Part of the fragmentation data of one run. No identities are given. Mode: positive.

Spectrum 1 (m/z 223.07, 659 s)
176.9442(1.000),205.1262(0.440),
187.1235(0.119),97.0950(0.105),
111.0213(0.100),148.9858(0.096),
165.0906(0.091),167.1029(0.065),
195.1949(0.061),123.0454(0.061),
139.1532(0.060),163.0872(0.056),
145.1225(0.051),95.0768(0.046)

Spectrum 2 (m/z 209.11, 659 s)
191.1379(1.000),126.9961(0.902),
167.1358(0.525),109.0204(0.351),
139.0491(0.342),123.0560(0.196),
135.1265(0.116),181.2025(0.093),
146.9162(0.080),164.9993(0.079),
163.0975(0.065),179.1841(0.060),
131.1289(0.056),145.0365(0.055)

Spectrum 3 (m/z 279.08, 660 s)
204.7789(1.000),149.0903(0.320),
261.0637(0.221),120.0415(0.155),
219.1639(0.112),247.1265(0.108),
251.2821(0.101),269.8182(0.089),
264.2447(0.069),270.7549(0.069),
193.1367(0.056),233.2616(0.055),
237.0196(0.054),249.1896(0.044)

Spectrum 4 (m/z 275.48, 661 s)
257.1770(1.000),159.1714(0.804),
161.0379(0.616),147.1036(0.583),
173.1488(0.574),133.0834(0.561),
239.2230(0.543),215.1485(0.433),
229.2431(0.396),145.1840(0.301),
119.0380(0.295),105.0407(0.262),
211.2105(0.242),187.0830(0.233)

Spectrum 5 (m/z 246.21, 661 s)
227.9050(1.000),200.1303(0.571),
132.0557(0.186),187.1248(0.039),
204.0882(0.030),202.1159(0.019),
229.0334(0.019),221.7995(0.017),
229.8917(0.014)

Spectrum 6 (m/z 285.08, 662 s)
270.8469(1.000),267.1448(0.691),
269.9467(0.214),235.2330(0.170),
177.0820(0.157),252.7783(0.137),
229.1134(0.108),223.0355(0.088),
121.0990(0.069),243.2443(0.065),
276.8376(0.055),225.1185(0.053),
261.1014(0.049),257.2576(0.044)

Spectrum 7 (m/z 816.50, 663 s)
523.0873(1.000),651.1716(0.715),
798.3710(0.313),452.1509(0.242),
799.4025(0.164),800.1545(0.081),
728.5044(0.076),424.2063(0.070),
779.8209(0.064),771.3923(0.063),
766.6427(0.062),801.2681(0.061),
783.8430(0.058),804.4620(0.055)

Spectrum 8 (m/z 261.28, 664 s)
233.0838(1.000),119.9703(0.697),
216.1493(0.429),86.0317(0.125),
243.1209(0.062),188.0812(0.040),
147.1805(0.035),112.9274(0.025),
84.9190(0.021),205.1221(0.011),
203.2439(0.010)

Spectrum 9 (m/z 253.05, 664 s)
235.2266(1.000),225.2127(0.585),
217.1494(0.501),207.2223(0.142),
182.8818(0.108),109.0336(0.089),
177.0356(0.083),197.0914(0.069),
95.0220(0.063),230.1429(0.058),
237.9511(0.051),154.8770(0.048),
120.9909(0.044),164.1110(0.036)

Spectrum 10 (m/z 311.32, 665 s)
293.1978(1.000),275.2522(0.450),
302.2445(0.220),279.1563(0.207),
211.1148(0.175),194.1469(0.151),
265.0188(0.133),260.9507(0.122),
294.2494(0.111),257.0306(0.100),
115.9305(0.096),177.1084(0.094),
281.0126(0.085),209.2043(0.076)

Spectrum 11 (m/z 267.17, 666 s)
235.0945(1.000),217.2657(0.123),
209.1794(0.110),249.2693(0.096),
210.9714(0.033),171.0588(0.029),
179.0590(0.025),197.1253(0.024),
120.8784(0.023),95.0657(0.021),
252.3192(0.018),231.2724(0.017),
165.0943(0.015),151.0463(0.015)

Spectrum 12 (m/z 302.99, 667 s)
285.3466(1.000),215.0765(0.272),
208.9841(0.244),233.1574(0.239),
126.9956(0.213),203.0676(0.193),
187.2186(0.187),213.0401(0.177),
271.2010(0.161),263.8607(0.140),
229.1631(0.134),243.1239(0.123),
287.2191(0.114),176.9082(0.106)

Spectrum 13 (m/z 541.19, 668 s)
523.3505(1.000),497.2532(0.838),
522.6138(0.802),525.4554(0.583),
518.9489(0.516),529.9303(0.423),
532.7634(0.399),532.1002(0.387),
511.5798(0.364),460.5637(0.344),
524.1694(0.337),482.7234(0.335),
483.4045(0.325),409.3887(0.322)

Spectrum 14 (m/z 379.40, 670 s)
248.0592(1.000),266.1050(0.673),
181.0057(0.585),361.2594(0.266),
164.0033(0.226),177.0718(0.209),
239.1379(0.180),247.1497(0.160),
249.0357(0.149),347.2758(0.135),
267.2504(0.109),204.1622(0.105),
362.2928(0.104),226.1254(0.095)

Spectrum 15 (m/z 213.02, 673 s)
185.1986(1.000),195.0810(0.740),
209.0082(0.302),156.9856(0.192),
145.1204(0.187),196.2326(0.118),
198.0425(0.106),158.8552(0.094),
131.0776(0.083),166.9776(0.048),
139.0690(0.045),99.0836(0.039),
96.9139(0.036),72.0327(0.030)

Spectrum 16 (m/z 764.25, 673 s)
746.1622(1.000),745.1946(0.724),
719.5754(0.408),747.1711(0.387),
683.4823(0.336),732.3901(0.323),
754.3030(0.298),737.1953(0.276),
703.2646(0.262),728.3621(0.257),
682.7581(0.254),718.4615(0.250),
690.1184(0.243),742.5585(0.230)

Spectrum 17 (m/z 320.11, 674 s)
302.3358(1.000),310.8769(0.379),
305.9823(0.378),221.2078(0.201),
284.3277(0.190),311.7473(0.171),
237.1023(0.144),240.8406(0.128),
178.0206(0.126),247.2435(0.109),
303.3513(0.101),266.0252(0.097),
261.2420(0.096),258.9001(0.094)

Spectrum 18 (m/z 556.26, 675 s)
512.3698(1.000),494.4344(0.339),
538.2047(0.109),544.0292(0.048),
537.4035(0.037),547.7494(0.034),
410.2253(0.030),523.8898(0.030),
493.8104(0.025),525.2067(0.025),
547.1421(0.022),491.4226(0.019),
373.2367(0.019),474.4184(0.018)

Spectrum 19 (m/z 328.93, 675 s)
311.1183(1.000),253.0043(0.857),
310.3407(0.592),322.2237(0.432),
251.0048(0.378),272.9503(0.373),
269.0617(0.318),292.2201(0.317),
298.8235(0.313),296.7778(0.296),
327.0275(0.262),305.3001(0.260),
301.2549(0.259),241.1691(0.218)

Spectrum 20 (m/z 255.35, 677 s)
236.9644(1.000),227.1836(0.440),
219.1403(0.154),87.9688(0.146),
219.9917(0.111),209.1578(0.103),
228.1206(0.083),238.2794(0.064),
134.9971(0.056),178.0647(0.054),
197.0863(0.054),143.1384(0.051),
239.9855(0.050),187.2200(0.049)

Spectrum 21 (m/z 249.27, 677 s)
203.2034(1.000),231.1684(0.923),
177.0391(0.558),175.2280(0.491),
189.0954(0.474),221.2322(0.295),
105.0262(0.248),239.7810(0.243),
134.9464(0.201),212.9161(0.200),
234.0653(0.194),193.1986(0.174),
222.0457(0.169),90.9450(0.163)

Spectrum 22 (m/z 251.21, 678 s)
219.1522(1.000),233.0989(0.647),
215.2050(0.431),222.9976(0.362),
228.1913(0.296),213.7802(0.274),
234.1301(0.260),204.8731(0.223),
165.0320(0.222),188.7814(0.136),
94.8557(0.131),236.1115(0.131),
176.8438(0.108),156.9636(0.106)

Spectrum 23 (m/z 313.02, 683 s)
149.0090(1.000),295.2742(0.344),
90.9716(0.237),304.0227(0.224),
299.2010(0.184),231.1243(0.173),
209.0703(0.156),305.3500(0.156),
291.0677(0.139),253.3017(0.127),
163.9492(0.127),306.9787(0.125),
258.1031(0.117),177.1389(0.102)

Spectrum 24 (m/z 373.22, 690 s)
355.1963(1.000),274.7578(0.190),
341.2640(0.188),364.3358(0.188),
293.2268(0.185),362.8590(0.179),
315.2393(0.151),239.0170(0.105),
350.6982(0.104),344.3994(0.103),
345.1639(0.088),279.0744(0.077),
329.3264(0.077),317.3196(0.071)

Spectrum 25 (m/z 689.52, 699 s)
519.1438(1.000),332.1163(0.340),
558.3738(0.136),388.2263(0.078),
672.4601(0.076),671.1552(0.062),
557.7191(0.059),244.1621(0.058),
680.5153(0.043),662.5942(0.036),
657.1552(0.032),667.2424(0.028),
417.3211(0.027),527.2323(0.027)

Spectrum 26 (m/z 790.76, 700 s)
772.7223(1.000),758.1365(0.651),
771.9891(0.604),758.9886(0.555),
780.9585(0.520),710.5750(0.508),
709.8175(0.427),753.5203(0.366),
676.5651(0.289),768.8507(0.284),
735.1774(0.268),750.5912(0.264),
732.4877(0.260),764.3405(0.245)

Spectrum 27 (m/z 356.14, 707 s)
338.1977(1.000),346.8838(0.593),
332.8961(0.571),269.8882(0.439),
276.3268(0.356),299.3497(0.332),
340.2197(0.320),328.1206(0.308),
188.1896(0.306),324.1395(0.293),
219.1864(0.271),207.0121(0.270),
320.2177(0.238),339.1381(0.234)

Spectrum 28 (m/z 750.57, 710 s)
700.0701(1.000),727.9482(0.552),
721.3477(0.414),735.0989(0.270),
729.0060(0.267),701.0157(0.253),
733.4069(0.212),741.0100(0.174),
732.2349(0.166),699.4545(0.135),
731.1423(0.132),718.3147(0.126),
723.8362(0.125),715.6241(0.122)

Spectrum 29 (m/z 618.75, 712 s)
600.2861(1.000),601.2603(0.510),
602.2352(0.448),456.2974(0.359),
548.1996(0.278),574.4401(0.259),
609.4431(0.254),558.0347(0.254),
453.9556(0.214),555.6873(0.210),
457.2979(0.202),504.2565(0.192),
487.2661(0.190),533.5191(0.190)

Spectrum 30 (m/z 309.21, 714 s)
291.2878(1.000),273.2476(0.293),
277.1445(0.276),114.0711(0.222),
245.0154(0.110),279.3443(0.067),
300.2834(0.059),292.3102(0.058),
241.2495(0.050),227.2156(0.048),
282.1111(0.043),249.0770(0.042),
250.9998(0.039),98.1014(0.037)

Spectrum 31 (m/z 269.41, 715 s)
237.1331(1.000),246.7638(0.812),
220.0022(0.652),176.8891(0.557),
144.9691(0.540),267.8095(0.517),
227.1472(0.508),252.3047(0.464),
245.0392(0.390),136.0251(0.337),
251.0606(0.314),229.2742(0.307),
259.8027(0.271),202.1057(0.233)

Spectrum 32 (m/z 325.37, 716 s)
266.1855(1.000),307.1409(0.768),
315.8741(0.152),104.8872(0.131),
289.2502(0.121),275.2136(0.082),
295.2339(0.069),297.1660(0.069),
204.1437(0.059),238.0888(0.059),
279.2673(0.057),293.1807(0.056),
319.3000(0.050),193.0452(0.049)

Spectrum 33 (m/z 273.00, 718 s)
255.1557(1.000),237.1080(0.275),
213.0493(0.274),227.1267(0.185),
171.1418(0.137),145.1789(0.115),
245.2492(0.084),159.0764(0.082),
199.1420(0.076),131.0936(0.067),
187.0257(0.061),185.2296(0.060),
173.1081(0.054),157.1474(0.053)

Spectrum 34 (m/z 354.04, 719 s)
336.1571(1.000),345.0675(0.152),
103.0989(0.125),174.9776(0.125),
337.0866(0.103),318.3028(0.083),
308.3402(0.056),346.0141(0.048),
339.3254(0.029),297.3285(0.028),
322.3902(0.027),272.7298(0.027),
307.1786(0.027),223.2517(0.027)

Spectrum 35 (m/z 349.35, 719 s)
331.2233(1.000),317.0861(0.380),
279.1320(0.288),233.0758(0.273),
251.1855(0.227),249.1667(0.109),
332.2697(0.104),313.2709(0.092),
303.1597(0.070),193.0998(0.048),
291.3033(0.044),319.3053(0.036),
174.0762(0.031),207.1306(0.028)

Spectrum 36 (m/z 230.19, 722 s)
212.1127(1.000),202.0909(0.468),
184.1529(0.161),172.2044(0.060),
200.0813(0.017)

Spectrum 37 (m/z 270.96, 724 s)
253.2160(1.000),235.1534(0.498),
242.9428(0.365),215.0802(0.314),
229.0160(0.213),187.0152(0.194),
224.9388(0.182),211.1942(0.150),
213.8386(0.137),221.0972(0.130),
239.1626(0.109),221.9732(0.107),
241.7294(0.098),206.8545(0.098)

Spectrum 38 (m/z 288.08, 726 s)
270.2628(1.000),279.0196(0.780),
217.0588(0.484),229.2128(0.424),
274.2010(0.374),256.2222(0.372),
204.1971(0.363),258.3027(0.333),
137.9739(0.326),203.1161(0.313),
281.9393(0.262),111.0402(0.257),
159.9543(0.248),279.7963(0.238)

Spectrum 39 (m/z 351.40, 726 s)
333.2281(1.000),281.1878(0.406),
235.2198(0.322),253.0472(0.191),
315.3037(0.185),334.1660(0.091),
293.2772(0.067),195.0990(0.060),
319.2254(0.033),236.1824(0.032),
282.2582(0.031),307.0332(0.029),
209.1544(0.028),180.1353(0.028)

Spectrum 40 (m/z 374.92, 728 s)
357.1648(1.000),358.3855(0.823),
356.2226(0.684),365.8616(0.295),
345.3691(0.271),314.2861(0.215),
339.2363(0.198),297.7974(0.189),
277.1552(0.176),257.2234(0.158),
258.1183(0.155),343.2945(0.124),
229.2263(0.119),276.1573(0.111)

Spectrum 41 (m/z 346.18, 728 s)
275.2487(1.000),288.2736(0.901),
336.8961(0.890),329.2725(0.790),
311.2076(0.599),314.1725(0.585),
293.1246(0.494),339.8275(0.484),
317.2909(0.396),285.7652(0.376),
322.1042(0.359),213.1026(0.296),
300.0923(0.267),274.0004(0.222)

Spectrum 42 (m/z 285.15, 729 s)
270.8414(1.000),267.0531(0.685),
252.8998(0.310),270.1157(0.196),
235.1550(0.162),177.0941(0.159),
243.1261(0.107),257.1841(0.097),
229.2198(0.090),121.0154(0.047),
251.7595(0.035),222.7614(0.034),
226.1176(0.034),215.2061(0.033)

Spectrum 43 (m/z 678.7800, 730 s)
351.2533(1.000),661.4291(0.914),
660.3523(0.597),517.4277(0.405),
662.4562(0.312),606.6779(0.288),
667.4430(0.280),563.1514(0.264),
566.2385(0.228),332.3566(0.223),
633.2612(0.215),642.5975(0.195),
368.8252(0.187),564.4478(0.180)

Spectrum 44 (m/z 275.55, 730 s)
257.1823(1.000),239.2367(0.427),
159.0367(0.408),146.9885(0.393),
173.0532(0.343),133.0363(0.325),
145.0953(0.278),161.1403(0.248),
229.2010(0.199),247.3044(0.189),
119.0335(0.188),183.0491(0.164),
197.2168(0.160),104.9589(0.156)

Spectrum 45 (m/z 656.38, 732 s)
328.1854(1.000),373.2863(0.633),
638.4542(0.459),597.6101(0.277),
639.7407(0.231),645.3521(0.228),
622.3320(0.198),495.5126(0.198),
574.9100(0.191),644.7271(0.168),
525.0837(0.158),510.2192(0.151),
625.8765(0.137),647.3183(0.137)

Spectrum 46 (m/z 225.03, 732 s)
94.9747(1.000),168.9885(0.745),
207.1591(0.503),81.0508(0.414),
109.0710(0.359),155.0035(0.264),
189.1853(0.244),151.0810(0.240),
197.0732(0.198),112.9735(0.162),
147.0102(0.142),85.0968(0.109),
167.1733(0.091),193.0455(0.089)

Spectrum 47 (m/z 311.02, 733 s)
293.2642(1.000),292.3465(0.458),
275.2048(0.415),114.0021(0.278),
252.1634(0.190),278.2023(0.099),
115.1208(0.083),250.2839(0.076),
97.8574(0.058),235.0530(0.057),
264.8616(0.057),297.1030(0.057),
177.2160(0.055),145.1472(0.054)

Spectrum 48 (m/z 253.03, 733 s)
235.0703(1.000),225.1497(0.771),
217.2395(0.540),211.1396(0.155),
195.1682(0.121),105.0883(0.117),
108.9956(0.087),179.2124(0.076),
197.1245(0.067),111.1480(0.066),
209.0782(0.062),162.9861(0.060),
155.0300(0.058),134.9355(0.057)

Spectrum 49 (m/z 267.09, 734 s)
235.1142(1.000),115.9630(0.335),
217.1388(0.270),117.0315(0.202),
249.0427(0.128),152.1901(0.075),
209.1311(0.073),221.2678(0.070),
124.0585(0.065),177.2056(0.062),
197.0721(0.047),114.0646(0.038),
228.9341(0.035),240.7531(0.034)

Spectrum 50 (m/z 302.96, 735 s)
285.2623(1.000),260.0043(0.343),
217.1456(0.247),287.2242(0.221),
229.2028(0.202),215.2431(0.194),
225.2280(0.169),203.0873(0.144),
266.8706(0.141),288.1524(0.136),
177.1904(0.135),127.0627(0.109),
230.1393(0.105),223.0705(0.099)

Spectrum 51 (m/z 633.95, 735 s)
616.3243(1.000),622.5840(0.447),
615.2908(0.418),601.6124(0.284),
576.8153(0.255),602.4617(0.235),
472.4213(0.230),571.1401(0.220),
355.7618(0.216),471.4151(0.211),
587.2625(0.182),536.3643(0.173),
586.4957(0.154),618.7397(0.151)

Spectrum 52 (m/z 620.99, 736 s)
351.2812(1.000),603.3274(0.854),
602.3477(0.506),608.9122(0.377),
610.4944(0.302),561.2001(0.248),
440.9251(0.236),490.2762(0.226),
461.4173(0.222),482.2446(0.222),
473.3916(0.214),431.1604(0.208),
557.0912(0.203),558.2694(0.187)

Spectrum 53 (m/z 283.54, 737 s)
265.2289(1.000),266.2095(0.136),
117.0768(0.112),223.9930(0.089),
251.1869(0.080),118.0647(0.048),
119.0037(0.046),254.8931(0.040),
247.3014(0.038),156.0095(0.037),
121.0407(0.035),139.0364(0.032),
183.8878(0.032),237.0296(0.029)

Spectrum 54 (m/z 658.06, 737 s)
613.3668(1.000),614.4479(0.696),
640.2664(0.637),639.2677(0.476),
328.2527(0.326),611.8707(0.297),
590.5512(0.236),347.2125(0.236),
569.6778(0.202),499.4034(0.195),
625.4233(0.191),540.1340(0.171),
311.2381(0.157),275.1628(0.144)

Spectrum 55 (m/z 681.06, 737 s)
352.1976(1.000),351.3207(0.534),
353.2395(0.315),662.2857(0.299),
663.2825(0.275),644.1591(0.133),
367.1851(0.105),564.1862(0.099),
519.2535(0.081),565.0674(0.073),
350.6612(0.072),654.5647(0.070),
549.4857(0.063),649.3833(0.061)

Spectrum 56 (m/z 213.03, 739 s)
185.1740(1.000),195.1115(0.166),
157.1291(0.103),184.2271(0.077),
171.1631(0.076),145.0891(0.072),
168.1581(0.060),198.1426(0.058),
211.1743(0.042),196.1400(0.035),
169.1524(0.034),142.1865(0.034),
118.9075(0.033),90.9996(0.025)

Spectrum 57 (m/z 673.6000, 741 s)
655.4008(1.000),610.7124(0.305),
656.2439(0.280),652.3521(0.218),
641.5603(0.192),623.1508(0.171),
559.6984(0.160),597.3034(0.149),
624.4886(0.141),576.2700(0.138),
620.9651(0.137),474.3027(0.137),
650.8353(0.135),628.3568(0.133)

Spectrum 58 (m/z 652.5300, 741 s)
634.3038(1.000),521.1307(0.478),
571.5381(0.414),579.8525(0.381),
642.9984(0.323),620.0929(0.278),
608.2937(0.263),609.4119(0.235),
477.3495(0.225),635.2966(0.221),
610.3002(0.218),592.5323(0.213),
537.4623(0.203),573.0557(0.203)

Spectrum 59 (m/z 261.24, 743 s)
243.1035(1.000),147.1629(0.670),
203.2148(0.330),215.2114(0.291),
113.0669(0.256),161.1113(0.249),
84.9261(0.243),233.2077(0.229),
225.2529(0.221),187.0992(0.155),
228.8393(0.138),144.9359(0.129),
201.2229(0.127),119.9966(0.120)

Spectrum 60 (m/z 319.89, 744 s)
302.3536(1.000),301.0420(0.837),
291.1893(0.760),137.0028(0.674),
301.6736(0.564),273.0894(0.310),
269.8355(0.241),155.0225(0.229),
251.2075(0.204),154.1678(0.174),
303.2149(0.170),283.2385(0.123),
299.2727(0.121),271.0776(0.117)

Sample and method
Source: Okeania plumata
MS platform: LTQ Advantage Max spectrometer
Study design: Cyanobacterial samples of Okeania plumata analysed by LC-MS/MS for molecular networking on GNPS. The runs appear to be separate collections or isolates with no designed treatment comparison.
Sample: method: LTQ Advantage Max; material: cyanobacteria
Study: Cyanobacteria, Okeania plumata
Accession: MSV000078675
